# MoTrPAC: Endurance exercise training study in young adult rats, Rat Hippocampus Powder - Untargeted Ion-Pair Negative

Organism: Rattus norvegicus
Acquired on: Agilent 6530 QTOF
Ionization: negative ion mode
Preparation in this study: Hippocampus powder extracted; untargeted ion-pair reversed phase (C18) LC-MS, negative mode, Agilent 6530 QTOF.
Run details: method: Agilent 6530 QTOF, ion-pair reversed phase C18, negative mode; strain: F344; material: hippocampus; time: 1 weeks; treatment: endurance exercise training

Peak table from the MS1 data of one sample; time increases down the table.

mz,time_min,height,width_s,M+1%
1183.001,14.25,2.1e3,18,-
1115.005,14.25,2.0e3,23,-
1175.009,14.25,2.0e3,22,-
1147.013,14.25,1.9e3,21,-
1163.010,14.25,1.8e3,24,-
1023.002,14.25,1.7e3,26,-
1038.997,14.25,1.7e3,24,-
1124.165,14.25,1.7e3,8,-
955.003,14.25,1.3e3,26,-
739.373,14.27,3.0e3,7,-
401.884,14.27,2.9e3,19,-
1067.008,14.27,2.0e3,25,-
1078.997,14.27,1.9e3,24,-
1166.015,14.27,1.9e3,9,-
1062.021,14.27,1.8e3,9,-
824.347,14.27,1.8e3,7,-
1149.007,14.27,1.8e3,7,-
640.384,14.27,1.8e3,6,-
1057.006,14.27,1.7e3,22,-
1041.006,14.27,1.7e3,7,-
918.997,14.27,1.7e3,23,-
1051.008,14.27,1.7e3,15,-
387.014,14.27,1.5e3,24,-
143.986,14.27,1.5e3,26,-
1005.018,14.27,1.4e3,10,-
959.001,14.27,1.2e3,12,-
945.003,14.27,1.2e3,8,-
972.997,14.27,1.1e3,8,-
1072.999,14.28,2.3e3,14,-
1070.010,14.28,1.9e3,24,-
940.008,14.28,1.7e3,6,-
1009.000,14.28,1.6e3,24,-
966.012,14.28,1.4e3,18,76
920.994,14.28,1.1e3,13,-
434.274,14.30,2.7e3,7,-
598.328,14.30,2.6e3,6,-
469.017,14.30,2.1e3,29,-
1173.016,14.30,2.1e3,16,-
1133.010,14.30,2.0e3,26,-
1107.017,14.30,2.0e3,7,-
1137.010,14.30,1.9e3,7,102
1109.000,14.30,1.9e3,23,-
112.983,14.30,1.9e3,35,-
1113.013,14.30,1.8e3,26,-
1076.028,14.30,1.8e3,10,-
1129.017,14.30,1.8e3,30,-
1000.024,14.30,1.8e3,9,-
542.300,14.30,1.7e3,20,-
1033.016,14.30,1.7e3,6,-
1047.018,14.30,1.7e3,7,-
1037.000,14.30,1.5e3,7,-
1027.011,14.30,1.4e3,14,-
999.013,14.30,1.4e3,9,-
1028.996,14.30,1.4e3,24,-
1014.998,14.30,1.3e3,19,-
918.003,14.30,1.2e3,7,-
991.000,14.30,1.2e3,8,-
826.761,14.32,5.1e3,24,-
467.271,14.32,3.3e3,15,-
1125.011,14.32,2.5e3,22,94
1167.010,14.32,2.4e3,26,-
1052.014,14.32,2.4e3,29,-
1090.014,14.32,2.3e3,29,-
1177.019,14.32,2.3e3,17,-
1074.020,14.32,2.2e3,11,-
1093.016,14.32,2.1e3,22,103
1195.013,14.32,2.0e3,16,-
1091.002,14.32,2.0e3,21,-
1145.005,14.32,2.0e3,19,-
1155.007,14.32,2.0e3,26,-
1087.014,14.32,2.0e3,7,-
1193.011,14.32,1.9e3,24,-
1103.001,14.32,1.9e3,15,-
1068.012,14.32,1.9e3,29,-
1143.007,14.32,1.9e3,22,-
1061.000,14.32,1.8e3,14,-
1097.000,14.32,1.8e3,21,-
1047.003,14.32,1.7e3,30,-
1131.019,14.32,1.7e3,8,-
1003.003,14.32,1.7e3,14,-
141.013,14.32,1.6e3,10,-
943.995,14.32,1.5e3,22,-
960.997,14.32,1.2e3,17,-
402.283,14.32,1.2e3,10,-
911.736,14.33,5.0e3,24,-
130.941,14.33,3.3e3,35,-
953.008,14.33,2.4e3,19,-
316.912,14.33,2.3e3,13,-
1134.025,14.33,2.3e3,26,-
1144.024,14.33,2.3e3,21,-
1187.017,14.33,2.2e3,28,95
1171.020,14.33,2.1e3,7,-
1146.034,14.33,2.0e3,7,-
1169.003,14.33,2.0e3,13,-
1079.016,14.33,2.0e3,11,-
1085.008,14.33,1.9e3,7,-
1128.034,14.33,1.8e3,8,-
1033.999,14.33,1.8e3,20,91
1096.020,14.33,1.8e3,7,-
984.993,14.33,1.8e3,11,-
1083.010,14.33,1.7e3,11,-
485.264,14.33,1.7e3,20,-
1030.017,14.33,1.6e3,17,-
976.993,14.33,1.6e3,6,-
526.344,14.33,1.5e3,4,-
922.018,14.33,1.2e3,7,-
939.003,14.33,1.1e3,18,-
1180.039,14.35,2.6e3,5,-
1042.017,14.35,2.5e3,20,-
1122.993,14.35,2.4e3,24,-
1078.026,14.35,2.3e3,12,-
1034.014,14.35,2.2e3,11,76
1160.026,14.35,2.2e3,23,-
1186.035,14.35,2.2e3,21,-
1098.015,14.35,2.1e3,29,-
1121.005,14.35,2.0e3,26,100
1102.020,14.35,1.9e3,29,-
1050.020,14.35,1.9e3,14,-
1016.011,14.35,1.9e3,18,-
1081.007,14.35,1.9e3,12,-
1070.029,14.35,1.9e3,10,-
1176.023,14.35,1.8e3,26,-
1143.019,14.35,1.7e3,9,-
1020.992,14.35,1.6e3,6,-
1064.018,14.35,1.6e3,22,-
1017.001,14.35,1.4e3,29,-
964.992,14.35,1.4e3,21,-
975.007,14.35,1.2e3,11,-
63.991,14.35,1.2e3,8,-
928.999,14.35,1.2e3,14,-
879.994,14.35,1.2e3,12,-
474.963,14.35,1.2e3,11,-
571.833,14.37,4.1e3,19,-
1117.005,14.37,2.5e3,21,-
1110.017,14.37,2.3e3,21,-
471.990,14.37,2.2e3,29,-
1168.032,14.37,2.2e3,17,-
1185.011,14.37,2.1e3,24,-
1161.003,14.37,2.1e3,19,-
1116.018,14.37,2.0e3,8,-
1158.019,14.37,2.0e3,16,-
1128.014,14.37,2.0e3,25,-
1132.032,14.37,1.9e3,11,-
1062.995,14.37,1.6e3,26,-
998.007,14.37,1.6e3,7,-
690.010,14.37,1.5e3,4,-
1005.002,14.37,1.4e3,14,-
948.007,14.37,1.4e3,18,-
469.271,14.37,1.4e3,17,-
546.256,14.37,1.4e3,8,-
995.001,14.37,1.3e3,26,-
968.009,14.37,1.3e3,29,-
929.999,14.37,1.2e3,21,91
1038.005,14.38,3.2e3,24,47
1119.007,14.38,2.2e3,21,-
1162.030,14.38,2.2e3,30,76
1080.019,14.38,2.2e3,23,-
1026.011,14.38,2.1e3,24,-
1181.015,14.38,2.1e3,18,104
1178.013,14.38,2.1e3,16,-
1150.017,14.38,2.0e3,29,-
1088.021,14.38,1.9e3,21,-
1006.016,14.38,1.9e3,13,-
1077.002,14.38,1.9e3,10,-
350.114,14.38,1.8e3,4,-
1105.007,14.38,1.8e3,16,-
1053.010,14.38,1.8e3,18,-
1076.014,14.38,1.7e3,14,-
944.987,14.38,1.5e3,9,-
911.996,14.38,1.5e3,6,-
954.001,14.38,1.4e3,11,-
901.998,14.38,1.2e3,24,-
560.262,14.38,1.1e3,19,-
1061.918,14.40,3.1e3,8,-
1124.008,14.40,2.5e3,23,-
486.859,14.40,2.5e3,23,-
1142.028,14.40,2.4e3,20,-
1194.029,14.40,2.3e3,17,-
1064.002,14.40,2.2e3,8,83
383.120,14.40,2.1e3,11,-
977.996,14.40,1.9e3,9,-
1022.007,14.40,1.8e3,4,-
1024.001,14.40,1.8e3,18,-
1141.000,14.40,1.8e3,14,-
925.995,14.40,1.6e3,19,55
992.003,14.40,1.6e3,12,78
551.307,14.40,1.6e3,15,-
962.992,14.40,1.1e3,19,-
806.989,14.42,5.1e3,12,24
976.942,14.42,3.9e3,8,-
379.144,14.42,3.4e3,9,-
468.270,14.42,2.9e3,23,-
1186.014,14.42,2.4e3,19,-
1134.009,14.42,2.2e3,9,83
1044.017,14.42,2.1e3,26,-
1170.017,14.42,2.1e3,35,-
1172.016,14.42,2.1e3,20,-
1054.008,14.42,2.1e3,25,92
1158.998,14.42,2.0e3,19,-
1084.015,14.42,1.9e3,17,-
